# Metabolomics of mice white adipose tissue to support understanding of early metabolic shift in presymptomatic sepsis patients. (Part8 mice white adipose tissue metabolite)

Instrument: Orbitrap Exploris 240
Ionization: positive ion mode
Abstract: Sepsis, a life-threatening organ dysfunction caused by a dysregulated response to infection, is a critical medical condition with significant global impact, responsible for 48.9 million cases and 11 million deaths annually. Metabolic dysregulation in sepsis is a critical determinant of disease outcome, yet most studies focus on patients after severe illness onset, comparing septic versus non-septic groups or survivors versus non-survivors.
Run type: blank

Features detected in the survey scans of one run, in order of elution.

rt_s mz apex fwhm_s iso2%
452 100.076 2.3e5 16 -
452 269.138 2.2e5 3 -
452 215.128 1.8e5 3 -
452 169.086 1.5e5 8 -
453 211.133 2.2e5 65 -
453 253.142 1.6e5 10 -
453 279.051 1.6e5 9 -
453 241.142 1.4e5 3 -
454 118.979 1.6e5 20 -
454 223.169 1.4e5 9 -
454 226.141 1.7e5 10 -
455 83.086 4.4e5 4 -
455 392.233 4.1e5 3 -
455 239.059 3.0e5 12 -
456 215.164 2.4e5 7 -
456 179.143 2.3e5 12 -
458 238.178 4.1e5 3 -
458 217.143 3.1e5 2 -
458 213.149 3.1e5 18 -
458 225.110 2.7e5 5 -
458 194.116 2.1e5 18 -
459 193.120 1.9e5 4 -
459 119.959 1.7e5 7 -
459 153.091 1.4e5 7 -
460 593.370 4.1e5 3 -
460 271.190 2.2e5 8 -
460 173.117 2.0e5 5 -
460 251.200 1.9e5 6 -
460 209.115 3.5e5 3 -
460 137.096 2.9e5 5 -
460 311.183 2.0e5 6 -
460 169.086 1.5e5 7 -
460 344.228 1.3e5 7 -
461 240.196 2.4e5 5 -
461 256.191 2.2e5 5 -
461 536.406 2.1e5 4 -
461 384.296 1.7e5 3 -
461 392.228 1.6e5 3 -
461 450.825 1.5e5 7 -
461 99.044 1.2e5 5 -
462 201.149 3.1e5 7 -
462 261.110 2.7e5 3 -
462 239.128 2.7e5 5 -
462 153.127 1.8e5 3 -
462 226.952 1.5e5 7 -
462 304.248 1.4e5 6 -
462 179.064 1.3e5 3 -
462 275.222 1.3e5 7 -
462 436.254 2.2e5 3 -
462 117.091 2.1e5 4 -
462 253.180 1.4e5 3 -
462 325.143 1.3e5 5 -
463 235.169 2.6e5 5 -
463 281.173 1.6e5 4 -
464 200.165 4.1e5 3 -
464 198.185 3.2e5 3 -
464 353.266 2.3e5 11 -
464 419.316 1.4e5 7 -
465 199.180 4.3e5 5 -
466 203.086 4.4e5 12 -
466 246.222 4.0e5 4 -
466 133.101 3.3e5 4 -
466 115.075 3.1e5 5 -
466 151.148 3.0e5 4 -
466 111.080 2.5e5 6 -
466 139.112 2.1e5 16 -
466 97.065 2.0e5 14 -
466 125.096 1.9e5 18 -
466 135.080 1.8e5 3 -
466 210.185 3.3e5 3 -
466 119.085 3.0e5 3 -
466 382.837 2.6e5 90 -
466 121.101 2.5e5 11 -
466 141.091 2.4e5 11 -
466 135.117 2.0e5 8 -
466 85.065 1.8e5 11 -
466 388.254 1.7e5 33 -
467 658.287 3.2e5 4 -
468 123.080 2.8e5 41 -
468 195.138 3.6e5 9 -
468 241.178 3.2e5 3 -
469 217.143 2.3e5 6 -
469 450.824 1.8e5 59 -
469 179.143 1.6e5 14 -
469 304.176 1.5e5 60 -
470 269.174 2.4e5 6 -
470 271.190 1.6e5 3 -
470 365.303 1.5e5 11 -
470 83.060 1.3e5 59 -
470 115.039 1.3e5 27 -
470 193.122 1.1e5 15 -
470 215.164 4.1e5 6 -
470 279.030 3.6e5 3 -
470 241.038 3.0e5 3 -
470 344.228 1.4e5 4 -
471 241.141 4.2e5 3 -
471 183.138 3.2e5 16 -
471 201.148 3.2e5 5 -
471 442.338 1.9e5 3 -
471 196.170 1.6e5 60 -
471 173.117 1.3e5 45 -
472 237.146 4.1e5 4 -
472 304.894 3.7e5 90 -
472 100.076 3.1e5 9 -
472 137.133 2.9e5 3 -
472 99.044 1.9e5 7 -
472 219.138 1.7e5 11 -
472 200.164 1.7e5 3 -
472 399.235 1.2e5 4 -
472 102.091 3.6e5 4 -
472 197.154 3.6e5 16 -
472 281.174 1.9e5 8 -
472 212.165 1.9e5 7 -
472 85.065 1.6e5 56 -
472 99.080 1.4e5 29 -
473 352.984 1.9e5 3 -
473 268.238 1.9e5 4 -
473 123.092 1.5e5 9 -
473 198.185 1.4e5 7 -
473 283.175 1.4e5 55 -
473 325.199 1.3e5 11 -
473 100.112 1.1e5 56 -
474 244.206 4.1e5 3 -
474 177.993 1.3e5 55 -
474 214.180 1.2e5 5 -
475 415.211 1.9e5 3 -
475 253.143 1.9e5 9 -
475 207.174 1.6e5 19 -
475 786.815 1.5e5 7 -
475 308.186 3.7e5 3 -
475 223.117 1.9e5 18 -
475 226.951 1.5e5 43 -
475 236.072 9.4e4 9 -
476 210.185 2.3e5 3 -
476 183.174 1.6e5 22 -
476 116.071 8.4e4 5 -
477 264.194 2.3e5 3 -
477 242.175 1.7e5 3 -
477 181.159 1.4e5 9 -
477 163.148 1.2e5 5 -
477 229.068 1.1e5 3 -
477 283.190 1.7e5 3 -
478 396.274 3.3e5 3 -
478 194.115 2.1e5 60 -
478 278.888 1.6e5 61 -
478 241.180 1.1e5 16 -
478 176.972 1.1e5 5 -
478 215.093 1.0e5 6 -
478 253.216 8.8e4 7 -
478 368.425 8.1e4 7 -
479 205.159 3.6e5 5 -
479 277.179 3.6e5 5 -
479 313.077 3.6e5 8 -
479 311.185 2.4e5 3 -
479 163.075 1.9e5 4 -
479 165.055 1.8e5 3 -
479 90.091 1.3e5 57 -
479 280.105 1.0e5 5 -
479 282.883 1.0e5 6 -
479 190.077 9.4e4 9 -
479 187.148 3.5e5 4 -
479 427.317 3.4e5 4 -
479 297.046 2.2e5 11 -
479 179.107 2.1e5 8 -
479 248.222 1.9e5 3 -
479 382.296 1.8e5 5 -
479 71.086 1.6e5 43 -
479 245.151 1.4e5 3 -
479 161.133 1.0e5 5 -
479 255.195 9.5e4 14 -
479 197.117 8.8e4 5 -
479 413.266 8.7e4 4 -
480 111.080 9.1e4 4 -
481 277.201 2.1e5 3 -
481 139.112 1.6e5 12 -
481 153.127 1.5e5 15 -
481 378.813 1.4e5 52 -
481 168.919 1.2e5 52 -
481 239.126 1.1e5 5 -
481 364.834 1.0e5 49 -
481 490.265 3.6e5 3 -
481 285.206 2.5e5 5 -
481 307.188 2.4e5 4 -
481 500.380 1.5e5 3 -
481 300.202 1.1e5 50 -
481 131.070 9.5e4 3 -
482 333.264 3.1e5 3 -
482 355.246 3.0e5 3 -
482 279.232 2.5e5 5 -
482 297.242 2.4e5 4 -
482 300.062 1.4e5 7 -
482 281.051 1.3e5 6 -
482 128.071 1.1e5 49 -
482 301.059 1.1e5 4 -
482 654.259 1.0e5 10 -
482 120.102 9.8e4 11 -
483 198.185 2.7e5 4 -
483 213.185 2.4e5 19 -
483 287.233 2.0e5 3 -
483 84.081 1.3e5 55 -
483 137.132 1.1e5 15 -
483 146.081 1.0e5 16 -
483 275.258 9.6e4 7 -
483 758.570 1.2e5 19 -
483 128.107 8.9e4 7 -
484 384.274 4.2e5 6 -
484 210.185 2.9e5 3 -
484 223.169 2.8e5 23 -
484 245.100 2.0e5 82 -
484 447.346 1.7e5 57 -
484 172.153 1.4e5 53 -
484 258.206 1.3e5 3 -
485 281.138 4.3e5 3 -
485 319.175 4.1e5 3 -
485 488.301 3.2e5 3 -
485 548.322 3.1e5 3 -
485 441.208 2.5e5 3 -
485 217.107 1.8e5 10 -
485 355.070 1.1e5 3 -
485 332.860 1.1e5 27 -
485 413.266 1.0e5 43 -
485 189.978 9.2e4 10 -
485 173.154 4.4e5 4 -
485 184.170 3.2e5 3 -
485 340.348 3.1e5 21 -
485 271.189 2.8e5 6 -
485 251.173 2.5e5 3 -
485 115.112 2.2e5 4 -
485 117.091 1.5e5 19 -
485 281.174 1.1e5 9 -
485 127.112 9.9e4 7 -
486 90.977 3.3e5 100 -
486 272.222 2.8e5 3 -
486 225.185 1.5e5 38 -
486 267.157 1.1e5 8 -
486 277.201 1.1e5 3 -
487 291.253 1.1e5 46 -
487 199.133 8.4e4 7 -
487 225.128 3.8e5 3 -
487 283.188 2.4e5 4 -
487 175.148 1.4e5 7 -
487 341.305 1.2e5 16 -
487 246.862 9.6e4 16 -
488 143.070 4.1e5 3 -
488 331.217 3.0e5 3 -
488 226.217 2.0e5 3 -
488 217.068 1.1e5 45 -
488 167.143 9.6e4 6 -
489 200.237 3.2e5 3 -
489 111.044 3.1e5 3 -
489 377.300 3.0e5 5 -
489 236.907 2.9e5 100 -
489 173.078 1.6e5 27 -
489 115.075 1.3e5 54 -
489 177.127 4.1e5 4 -
489 135.117 3.9e5 4 -
489 314.850 3.5e5 110 -
489 153.127 2.9e5 4 -
489 253.141 2.9e5 4 -
489 149.060 2.9e5 3 -
489 219.174 2.6e5 5 -
489 243.243 2.4e5 3 -
489 149.132 1.9e5 4 -
489 139.075 1.5e5 9 -
489 604.369 1.4e5 3 -
489 617.378 1.2e5 3 -
489 195.102 1.0e5 7 -
489 193.122 9.9e4 3 -
489 109.065 9.4e4 6 -
489 654.259 9.3e4 8 -
489 175.090 8.4e4 5 -
489 275.258 8.3e4 6 -
490 294.206 3.8e5 3 -
490 239.201 2.4e5 5 -
490 191.143 2.3e5 3 -
490 294.183 1.6e5 3 -
490 551.338 1.5e5 3 -
490 272.258 1.4e5 5 -
490 197.190 1.2e5 9 -
490 113.096 1.2e5 18 -
490 573.353 1.0e5 3 -
490 315.134 7.2e4 6 -
491 387.193 3.7e5 3 -
491 182.009 1.8e5 3 -
491 295.227 8.5e4 6 -
491 233.190 1.4e5 3 -
491 86.060 8.6e4 3 -
492 366.865 7.7e4 9 -
493 252.172 3.1e5 4 -
493 219.138 1.4e5 11 -
493 241.216 8.0e4 7 -
493 290.926 6.9e4 4 -
493 223.075 3.3e5 3 -
493 451.353 2.5e5 3 -
493 356.186 2.2e5 4 -
493 228.232 9.6e4 42 -
493 134.959 8.7e4 9 -
493 200.128 7.7e4 3 -
494 327.217 2.3e5 3 -
494 344.243 2.1e5 3 -
494 217.162 2.0e5 8 -
494 358.222 1.9e5 3 -
494 427.267 9.0e4 5 -
494 158.097 7.1e4 4 -
495 129.127 3.5e5 3 -
495 133.086 1.5e5 59 -
495 247.227 1.0e5 40 -
495 543.340 8.7e4 7 -
495 711.440 2.7e5 8 -
495 237.079 2.7e5 5 -
495 115.039 1.0e5 8 -
496 342.170 2.9e5 3 -
496 233.060 1.5e5 4 -
496 444.807 1.4e5 51 -
496 520.333 8.1e4 8 -
496 99.008 3.4e5 3 -
496 558.351 3.2e5 3 -
496 343.209 1.8e5 3 -
496 296.220 1.7e5 3 -
496 155.070 1.2e5 3 -
497 447.785 4.1e5 3 -
497 432.885 3.9e5 3 -
497 832.505 3.5e5 3 -
497 428.891 3.2e5 3 -
497 876.532 3.2e5 3 -
497 225.043 2.8e5 4 -
497 281.051 2.8e5 3 -
497 452.870 2.5e5 3 -
497 346.135 2.2e5 3 -
497 353.049 2.1e5 3 -
497 454.867 1.9e5 3 -
497 300.061 1.9e5 3 -
497 434.882 1.8e5 3 -
497 127.112 1.1e5 3 -
498 425.270 4.0e5 3 -
498 290.209 2.8e5 5 -
498 288.922 1.0e5 10 -
498 128.107 9.3e4 4 -
498 120.102 8.7e4 12 -
498 656.401 4.1e5 3 -
498 699.266 8.1e4 6 -
499 711.942 2.3e5 5 -
499 733.453 1.1e5 3 -
500 185.154 4.3e5 4 -
500 167.143 3.4e5 4 -
500 279.195 2.8e5 3 -
500 267.157 2.3e5 3 -
500 87.077 2.2e5 10 -
500 251.047 1.8e5 59 -
500 149.132 1.8e5 7 -
500 211.133 1.1e5 41 -
500 315.289 1.3e5 9 -
500 313.330 9.0e4 6 -
501 135.117 3.7e5 4 -
501 315.157 2.8e5 3 -
501 153.127 2.4e5 9 -
501 348.217 1.9e5 3 -
501 173.078 1.5e5 28 -
501 121.101 1.4e5 51 -
501 244.227 1.3e5 5 -
501 285.242 1.1e5 43 -
501 382.300 9.1e4 13 -
501 134.959 8.9e4 5 -
502 337.271 3.5e5 12 -
502 237.185 2.8e5 7 -
502 964.583 2.6e5 3 -
502 460.781 2.5e5 16 -
502 275.222 2.0e5 61 -
502 725.521 1.3e5 16 -
502 512.795 1.2e5 8 -
502 98.096 1.1e5 55 -
502 99.044 8.8e4 28 -
502 255.158 8.1e4 27 -
502 288.253 3.1e5 4 -
502 416.756 2.9e5 3 -
502 307.248 2.7e5 5 -
502 277.180 2.6e5 5 -
502 698.264 2.5e5 49 -
502 115.039 2.2e5 4 -
502 438.769 2.0e5 3 -
502 190.077 1.1e5 38 -
502 313.237 1.1e5 8 -
502 281.912 8.1e4 7 -
503 269.173 3.5e5 3 -
503 392.243 2.7e5 3 -
503 157.086 1.8e5 4 -
503 394.743 1.6e5 3 -
503 520.333 8.6e4 5 -
503 472.780 7.5e4 4 -
504 436.269 3.9e5 3 -
504 222.112 1.9e5 60 -
504 267.925 1.6e5 54 -
504 385.136 1.1e5 23 -
504 726.023 1.1e5 14 -
504 146.081 9.1e4 24 -
504 499.314 9.0e4 10 -
504 565.567 8.5e4 39 -
504 358.222 1.7e5 3 -
504 273.185 9.2e4 7 -
504 281.174 9.1e4 5 -
